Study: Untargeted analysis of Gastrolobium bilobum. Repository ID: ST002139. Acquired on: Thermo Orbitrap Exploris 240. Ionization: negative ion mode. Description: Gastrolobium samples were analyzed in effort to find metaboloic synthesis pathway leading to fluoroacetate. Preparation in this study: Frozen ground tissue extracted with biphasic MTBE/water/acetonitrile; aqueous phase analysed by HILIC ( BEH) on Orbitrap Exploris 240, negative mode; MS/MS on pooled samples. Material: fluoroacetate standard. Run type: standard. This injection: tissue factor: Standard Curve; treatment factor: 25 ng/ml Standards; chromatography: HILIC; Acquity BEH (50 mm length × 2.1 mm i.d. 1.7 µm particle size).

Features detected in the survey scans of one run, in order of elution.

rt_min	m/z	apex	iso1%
3.51	211.9146	2.6e4	-
3.52	172.8305	4.3e4	-
3.52	191.8551	4.1e4	-
3.52	68.9958	1.1e5	-
3.52	170.8333	7.0e4	-
3.52	135.0425	4.9e4	-
3.52	79.0176	4.1e4	-
3.52	175.9813	3.4e4	-
3.52	203.0739	3.1e4	-
3.52	57.9757	6.2e4	-
3.52	63.9926	2.8e4	-
3.52	195.9058	3.5e4	-
3.52	121.0156	2.9e4	-
3.53	313.8807	2.4e4	-
3.53	265.1478	2.5e4	-
3.53	118.0159	3.2e4	-
3.53	241.8991	3.2e4	-
3.53	134.0346	3.1e4	-
3.53	413.8814	2.6e4	-
3.54	227.0540	4.2e4	-
3.54	396.8912	4.2e4	-
3.54	239.8712	2.3e4	-
3.54	119.9075	2.4e4	-
3.54	162.8934	3.1e4	-
3.55	121.9441	8.3e4	-
3.55	340.8995	4.0e4	-
3.55	182.9846	2.7e4	-
3.55	181.9473	2.6e4	-
3.55	174.8872	2.4e4	-
3.55	122.0235	2.4e4	-
3.55	194.9058	1.3e5	-
3.55	233.9363	2.9e4	-
3.55	317.1118	3.0e4	-
3.56	157.9314	2.3e4	-
3.56	174.9263	2.4e4	-
3.56	84.9907	2.4e4	-
3.56	184.9843	4.1e4	-
3.56	197.8521	3.0e4	-
3.56	285.9085	2.4e4	-
3.56	241.8987	2.4e4	-
3.56	92.9279	5.6e4	-
3.56	82.0285	2.7e4	-
3.57	117.9287	5.4e4	-
3.57	227.0573	5.2e4	-
3.57	335.8910	2.4e4	-
3.57	142.8967	2.3e4	-
3.58	318.8747	3.5e4	-
3.58	124.9840	2.6e4	-
3.58	184.8898	2.6e4	-
3.58	330.8992	3.9e4	-
3.58	68.9958	6.5e4	-
3.58	174.9563	2.7e4	-
3.58	228.9868	2.5e4	-
3.59	291.2000	2.6e4	-
3.59	325.8619	2.4e4	-
3.59	136.0264	2.7e4	-
3.59	175.9812	2.6e4	-
3.59	328.9039	9.1e4	-
3.59	190.8591	3.0e4	-
3.60	227.0611	3.6e4	-
3.60	296.8913	2.9e4	-
3.60	130.9923	2.6e4	-
3.60	294.8311	2.4e4	-
3.60	159.8939	2.5e4	-
3.60	252.8838	2.5e4	-
3.61	157.9313	2.7e4	-
3.61	157.8629	2.7e4	-
3.61	187.0976	2.6e4	-
3.61	119.9075	2.5e4	-
3.61	136.8947	2.7e4	-
3.61	142.9818	2.6e4	-
3.61	240.8709	3.1e4	-
3.61	242.1763	2.7e4	-
3.61	174.0019	2.6e4	-
3.61	267.8776	2.6e4	-
3.61	413.8814	2.6e4	-
3.61	317.1118	2.8e4	-
3.62	262.9117	6.1e4	-
3.62	137.8982	3.2e4	-
3.62	130.9393	2.6e4	-
3.62	221.8424	3.3e4	-
3.62	94.9250	2.6e4	-
3.62	205.8398	2.4e4	-
3.63	203.0738	3.4e4	-
3.63	224.9088	2.7e4	-
3.63	243.8929	2.7e4	-
3.63	181.8375	3.3e4	-
3.63	236.8304	2.7e4	-
3.63	412.1926	2.4e4	-
3.64	174.8871	3.1e4	-
3.64	396.1463	2.9e4	-
3.64	174.9262	2.5e4	-
3.64	357.8784	2.3e4	-
3.64	246.9272	4.0e4	-
3.64	188.8876	2.6e4	-
3.64	410.1619	2.7e4	-
3.64	245.8866	2.6e4	-
3.64	136.8947	2.5e4	-
3.64	335.8654	2.9e4	-
3.64	154.8688	2.4e4	-
3.64	267.8480	2.4e4	-
3.65	419.8549	2.5e4	-
3.65	291.2000	3.6e4	-
3.65	227.0547	4.4e4	-
3.65	412.8527	2.7e4	-
3.65	68.9958	7.3e4	-
3.66	227.0613	4.1e4	-
3.66	252.8834	3.3e4	-
3.66	318.8753	2.5e4	-
3.66	207.0510	3.5e4	-
3.66	413.8816	2.4e4	-
3.66	101.9337	2.1e5	-
3.66	217.1195	3.1e4	-
3.66	114.9341	3.0e4	-
3.66	239.8518	2.5e4	-
3.66	384.1610	2.3e4	-
3.66	379.1563	2.3e4	-
3.67	160.9355	3.0e4	-
3.67	134.0347	2.7e4	-
3.67	118.0159	2.7e4	-
3.67	196.9219	2.6e4	-
3.67	185.9471	2.4e4	-
3.67	148.9702	3.2e4	-
3.67	118.9267	2.4e4	-
3.67	250.8874	3.2e4	-
3.67	157.8626	2.7e4	-
3.68	284.8392	2.8e4	-
3.68	249.9424	2.7e4	-
3.68	298.1567	2.4e4	-
3.68	288.9144	3.2e4	-
3.68	379.8652	3.2e4	-
3.68	243.8930	3.1e4	-
3.68	202.9063	2.8e4	-
3.68	279.9020	3.9e4	-
3.68	267.8481	2.7e4	-
3.69	265.9119	2.9e4	-
3.69	507.7979	2.7e4	-
3.69	412.1921	2.6e4	-
3.69	413.8818	2.6e4	-
3.69	217.1194	2.9e4	-
3.69	155.9005	2.5e4	-
3.69	325.8444	2.5e4	-
3.70	521.8145	2.8e4	-
3.70	128.9287	2.7e4	-
3.70	202.9291	2.7e4	-
3.70	401.8865	3.8e4	-
3.70	82.0285	2.6e4	-
3.70	396.1464	3.4e4	-
3.70	360.8811	3.3e4	-
3.70	135.8948	3.2e4	-
3.70	174.8872	2.9e4	-
3.70	216.0879	2.8e4	-
3.71	130.9397	3.3e4	-
3.71	137.8981	3.3e4	-
3.71	296.8920	3.1e4	-
3.71	150.9345	2.8e4	-
3.71	148.9702	3.2e4	-
3.71	134.0348	3.1e4	-
3.71	203.0738	2.8e4	-
3.72	118.0159	4.0e4	-
3.72	357.8499	3.1e4	-
3.72	288.9144	2.9e4	-
3.72	203.0749	2.4e4	-
3.72	305.2158	2.9e4	-
3.72	248.8937	2.9e4	-
3.72	147.0187	2.7e4	-
3.72	185.9473	2.4e4	-
3.73	157.8628	2.8e4	-
3.73	157.9314	2.9e4	-
3.73	112.9993	2.8e4	-
3.73	154.8688	2.7e4	-
3.73	345.8942	6.4e4	-
3.73	170.8333	2.8e4	-
3.74	68.9958	7.8e4	-
3.74	206.9216	2.8e4	-
3.74	342.8550	2.7e4	-
3.74	475.8083	2.6e4	-
3.74	347.8893	2.3e4	-
3.74	197.8521	2.8e4	-
3.74	102.9338	4.0e4	-
3.74	205.8398	2.8e4	-
3.74	384.1609	2.5e4	-
3.75	260.8161	2.5e4	-
3.75	96.0203	4.0e4	-
3.75	184.9843	3.6e4	-
3.75	148.9703	2.7e4	-
3.75	236.8305	2.5e4	-
3.75	297.8690	2.4e4	-
3.75	197.8521	2.4e4	-
3.75	167.9246	2.3e4	-
3.76	202.9291	2.7e4	-
3.76	187.8888	2.8e4	-
3.76	286.8837	4.2e4	-
3.76	150.9345	2.5e4	-
3.76	101.9414	2.8e4	-
3.77	121.0394	3.8e4	-
3.77	226.8242	2.7e4	-
3.77	282.9409	2.8e4	-
3.77	244.8488	2.5e4	-
3.77	357.8786	2.4e4	-
3.77	134.0347	2.8e4	-
3.77	185.9473	2.4e4	-
3.78	118.0159	3.0e4	-
3.78	239.8867	2.6e4	-
3.78	343.8349	2.6e4	-
